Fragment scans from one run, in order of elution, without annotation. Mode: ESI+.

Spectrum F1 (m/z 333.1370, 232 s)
(72.081) 270, (86.097) 151, (123.045) 868, (145.066) 429, (149.061) 998
(161.061) 282, (187.077) 291, (203.130) 173, (279.103) 530, (297.114) 999

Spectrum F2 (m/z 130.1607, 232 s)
(57.071) 82, (74.024) 135, (74.097) 100, (77.999) 69, (87.005) 363
(88.113) 419, (89.941) 50, (107.952) 56, (113.965) 77, (130.160) 999

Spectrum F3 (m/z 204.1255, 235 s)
(81.071) 198, (99.081) 64, (109.066) 999, (111.045) 63, (123.081) 370
(127.077) 66, (141.092) 134, (151.076) 61, (169.087) 805, (187.098) 116

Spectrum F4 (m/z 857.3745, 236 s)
(70.066) 330, (84.045) 228, (86.097) 999, (115.051) 188, (155.082) 148
(173.130) 387, (226.085) 115, (559.279) 135, (640.336) 103, (759.391) 119

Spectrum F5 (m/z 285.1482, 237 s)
(56.050) 171, (70.066) 500, (92.050) 48, (96.082) 44, (108.045) 51
(116.072) 999, (124.077) 54, (152.072) 81, (156.014) 75, (170.083) 223

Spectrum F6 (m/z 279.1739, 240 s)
(69.071) 104, (86.097) 999, (92.050) 85, (108.045) 100, (120.082) 117
(124.088) 153, (149.025) 205, (201.048) 80, (204.046) 169, (219.059) 112

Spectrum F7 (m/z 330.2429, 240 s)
(55.055) 48, (72.081) 999, (86.097) 67, (116.071) 99, (171.151) 263
(199.146) 248

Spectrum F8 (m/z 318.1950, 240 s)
(69.070) 104, (71.952) 53, (86.097) 999, (146.061) 184, (146.119) 111
(173.095) 74, (188.072) 408, (199.770) 68, (205.100) 407

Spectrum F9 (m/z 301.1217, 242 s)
(128.108) 83, (142.124) 64, (199.125) 69, (227.084) 122, (227.120) 231
(240.091) 102, (241.099) 68, (255.115) 999, (283.111) 74, (301.121) 280

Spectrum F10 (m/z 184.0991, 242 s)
(96.082) 132, (110.061) 232, (116.973) 62, (117.981) 50, (122.098) 52
(124.077) 999, (138.093) 262, (166.088) 218, (184.098) 525

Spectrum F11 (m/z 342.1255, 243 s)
(107.050) 153, (109.030) 265, (161.098) 176, (189.093) 191, (191.107) 172
(207.104) 193, (209.119) 219, (225.114) 999, (227.130) 214, (307.087) 923

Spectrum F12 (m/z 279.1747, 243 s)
(86.097) 865, (92.050) 505, (108.045) 604, (120.082) 375, (124.088) 819
(149.025) 926, (156.013) 394, (201.048) 449, (204.046) 999, (219.059) 466

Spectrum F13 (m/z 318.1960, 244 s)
(69.071) 143, (86.097) 999, (97.066) 57, (118.066) 53, (146.062) 162
(188.073) 484, (205.099) 384

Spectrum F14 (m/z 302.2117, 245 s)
(69.071) 72, (75.056) 152, (86.097) 999, (132.103) 111, (143.119) 775
(171.114) 272

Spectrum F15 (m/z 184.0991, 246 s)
(96.082) 140, (110.061) 188, (117.981) 45, (122.098) 58, (124.077) 999
(138.093) 266, (166.088) 192, (184.099) 557

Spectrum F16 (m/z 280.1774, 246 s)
(86.097) 534, (87.100) 183, (120.082) 999, (121.085) 986, (124.088) 101
(150.028) 106, (202.052) 86, (204.046) 83, (220.062) 80, (280.176) 154

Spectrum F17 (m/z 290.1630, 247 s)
(101.061) 278, (109.066) 434, (111.045) 278, (121.102) 265, (123.082) 193
(127.076) 342, (139.113) 230, (169.087) 999, (227.130) 438, (273.135) 374

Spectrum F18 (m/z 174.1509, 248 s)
(55.055) 439, (69.071) 999, (79.055) 210, (81.071) 417, (93.071) 431
(95.086) 247, (97.066) 256, (97.102) 577, (121.102) 500, (139.113) 837

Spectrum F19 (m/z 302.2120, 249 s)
(72.082) 42, (86.097) 999, (132.103) 101, (143.119) 646, (171.115) 256
(256.119) 96

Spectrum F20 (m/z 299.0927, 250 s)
(167.073) 82, (199.125) 98, (210.093) 54, (211.089) 66, (227.084) 70
(227.120) 308, (240.092) 109, (241.100) 52, (255.115) 999, (283.109) 86

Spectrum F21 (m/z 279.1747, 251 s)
(86.097) 414, (92.050) 311, (108.045) 356, (120.082) 337, (124.088) 541
(149.025) 999, (156.013) 266, (201.048) 380, (204.046) 630, (219.059) 588

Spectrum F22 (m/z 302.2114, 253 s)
(72.081) 48, (86.097) 999, (132.103) 142, (143.119) 686, (171.114) 299

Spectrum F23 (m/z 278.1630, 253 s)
(55.055) 126, (57.034) 141, (69.071) 139, (79.055) 106, (91.055) 138
(97.066) 999, (101.061) 150, (115.077) 896, (125.061) 282, (143.072) 115

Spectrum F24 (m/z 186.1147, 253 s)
(55.055) 101, (55.935) 52, (69.034) 67, (81.071) 59, (83.086) 249
(100.968) 80, (109.066) 165, (118.969) 55, (126.093) 999, (186.114) 350

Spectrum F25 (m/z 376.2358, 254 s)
(57.005) 59, (86.097) 999, (109.066) 76, (116.072) 67, (169.087) 104
(199.182) 272, (227.178) 134, (376.236) 137

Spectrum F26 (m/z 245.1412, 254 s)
(72.081) 999, (79.055) 174, (86.097) 462, (93.071) 235, (121.102) 432
(139.113) 159, (146.119) 459, (163.113) 209, (227.129) 215, (245.141) 652

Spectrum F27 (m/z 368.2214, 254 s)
(96.082) 52, (124.077) 195, (136.077) 335, (164.072) 999, (182.083) 917
(323.162) 53

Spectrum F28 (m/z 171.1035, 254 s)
(55.055) 393, (69.071) 192, (72.045) 999, (83.086) 405, (89.072) 958
(93.071) 159, (107.087) 181, (111.082) 646, (125.097) 411, (148.979) 136

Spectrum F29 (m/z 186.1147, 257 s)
(55.055) 107, (69.034) 113, (81.071) 117, (83.086) 196, (100.968) 105
(109.066) 292, (115.955) 73, (126.093) 999, (169.088) 87, (186.115) 316

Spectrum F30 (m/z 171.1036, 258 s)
(55.055) 400, (69.071) 198, (72.045) 999, (83.086) 536, (89.072) 960
(93.071) 211, (107.087) 226, (111.082) 638, (125.097) 431, (148.978) 157

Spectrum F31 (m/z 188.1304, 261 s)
(55.055) 110, (60.026) 47, (69.071) 186, (83.086) 321, (93.071) 245
(107.087) 119, (111.081) 999, (125.097) 997, (153.092) 550, (171.103) 190

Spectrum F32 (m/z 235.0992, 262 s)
(55.019) 312, (67.055) 211, (86.097) 515, (95.050) 572, (107.050) 265
(123.045) 299, (129.056) 202, (141.056) 999, (159.066) 49, (235.098) 397

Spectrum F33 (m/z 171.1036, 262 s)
(55.055) 461, (69.071) 193, (72.045) 999, (83.086) 512, (89.072) 920
(93.071) 240, (107.087) 137, (111.082) 765, (125.097) 541, (153.092) 122

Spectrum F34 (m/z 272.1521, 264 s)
(109.066) 157, (111.045) 999, (121.102) 219, (123.081) 118, (149.097) 126
(167.108) 512, (191.109) 114, (209.119) 148, (237.114) 178, (255.125) 664

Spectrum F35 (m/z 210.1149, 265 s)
(67.055) 66, (95.086) 183, (96.082) 78, (122.097) 55, (123.082) 113
(124.077) 999, (140.108) 68, (164.108) 320, (192.103) 218, (210.114) 515

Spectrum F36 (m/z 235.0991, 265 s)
(55.019) 298, (67.055) 180, (86.097) 577, (95.050) 481, (107.050) 217
(111.045) 62, (123.045) 303, (129.056) 209, (141.056) 999, (235.099) 386

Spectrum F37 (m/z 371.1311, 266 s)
(106.066) 83, (148.077) 227, (164.072) 42, (166.088) 999, (291.173) 145

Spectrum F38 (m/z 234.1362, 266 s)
(55.055) 88, (83.050) 153, (89.060) 53, (101.061) 112, (111.045) 422
(129.056) 66, (155.072) 458, (173.082) 429, (199.098) 73, (217.109) 999

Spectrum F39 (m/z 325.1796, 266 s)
(55.055) 59, (83.086) 70, (126.092) 57, (136.077) 660, (160.077) 41
(164.072) 999, (182.083) 672

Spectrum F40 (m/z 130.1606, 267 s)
(57.071) 100, (74.024) 127, (74.097) 92, (78.000) 36, (84.045) 31
(84.082) 51, (87.005) 168, (88.113) 470, (113.965) 40, (130.160) 999

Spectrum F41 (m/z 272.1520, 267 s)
(109.066) 134, (111.045) 999, (121.102) 119, (123.118) 53, (139.113) 157
(167.108) 506, (209.119) 144, (219.103) 97, (237.114) 66, (255.125) 474

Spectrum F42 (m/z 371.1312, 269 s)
(106.066) 91, (148.077) 249, (164.072) 59, (166.088) 999, (182.083) 49
(291.173) 150

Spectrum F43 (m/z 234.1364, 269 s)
(55.055) 80, (83.050) 115, (89.061) 64, (101.061) 99, (111.045) 394
(127.076) 56, (155.072) 310, (173.083) 392, (199.098) 60, (217.109) 999

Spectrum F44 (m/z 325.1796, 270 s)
(55.055) 106, (83.086) 93, (126.092) 68, (136.077) 616, (160.077) 88
(164.072) 999, (182.083) 739

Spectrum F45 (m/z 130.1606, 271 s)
(57.071) 85, (74.024) 104, (74.097) 113, (78.000) 23, (84.045) 28
(84.082) 47, (87.005) 180, (88.113) 509, (89.941) 40, (130.160) 999

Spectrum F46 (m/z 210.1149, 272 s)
(95.086) 87, (96.082) 91, (110.061) 72, (123.082) 74, (124.077) 999
(164.109) 205, (165.093) 94, (167.096) 49, (192.103) 152, (210.114) 418

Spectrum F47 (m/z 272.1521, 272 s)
(81.071) 97, (109.066) 98, (111.045) 999, (121.102) 140, (123.118) 146
(139.113) 87, (167.108) 588, (209.119) 167, (237.114) 94, (255.125) 495

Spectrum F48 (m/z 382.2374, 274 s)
(124.077) 92, (136.077) 299, (164.072) 958, (180.103) 96, (182.083) 999

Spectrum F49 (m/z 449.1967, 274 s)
(86.097) 134, (120.082) 127, (162.093) 191, (167.036) 112, (216.104) 465
(244.099) 168, (262.110) 171, (287.093) 195, (290.104) 187, (308.116) 999

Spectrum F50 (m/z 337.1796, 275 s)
(97.066) 57, (101.061) 43, (123.082) 55, (124.077) 199, (136.077) 564
(164.072) 999, (182.083) 804

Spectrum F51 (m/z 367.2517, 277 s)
(81.071) 230, (105.071) 224, (131.086) 265, (157.103) 247, (159.118) 227
(213.166) 212, (253.197) 999, (295.209) 341, (313.219) 829, (331.229) 520

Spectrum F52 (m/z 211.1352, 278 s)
(67.055) 387, (81.071) 894, (91.055) 433, (105.071) 411, (119.087) 466
(123.118) 310, (147.118) 999, (157.103) 271, (165.129) 294, (175.114) 290

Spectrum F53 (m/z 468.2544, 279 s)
(211.125) 175, (212.133) 157, (225.141) 114, (270.139) 129, (271.146) 95
(283.148) 63, (285.162) 480, (343.168) 225, (344.176) 999, (468.253) 765

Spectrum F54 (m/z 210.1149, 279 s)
(95.086) 94, (96.082) 91, (110.061) 67, (122.098) 54, (123.082) 89
(124.077) 999, (164.109) 173, (165.093) 55, (192.104) 132, (210.114) 371

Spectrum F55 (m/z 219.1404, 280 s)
(107.050) 95, (121.066) 229, (135.046) 115, (149.061) 219, (149.097) 110
(163.077) 175, (164.085) 359, (177.093) 999, (191.108) 94, (219.140) 793

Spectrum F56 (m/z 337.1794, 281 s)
(124.077) 227, (136.077) 554, (164.072) 999, (182.083) 980

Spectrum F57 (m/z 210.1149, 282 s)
(95.087) 80, (96.082) 105, (110.061) 70, (123.082) 85, (124.077) 999
(164.109) 160, (165.093) 78, (167.096) 45, (192.104) 115, (210.114) 439

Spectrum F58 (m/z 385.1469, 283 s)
(120.082) 79, (124.077) 278, (138.093) 79, (180.104) 999, (303.173) 400

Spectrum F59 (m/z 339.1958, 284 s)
(55.055) 43, (83.086) 50, (136.077) 580, (164.072) 999, (182.083) 768

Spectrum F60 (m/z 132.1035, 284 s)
(69.071) 77, (86.097) 999, (88.005) 145, (89.003) 111, (97.010) 44

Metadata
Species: Mus musculus
MS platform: Q Exactive
Dataset: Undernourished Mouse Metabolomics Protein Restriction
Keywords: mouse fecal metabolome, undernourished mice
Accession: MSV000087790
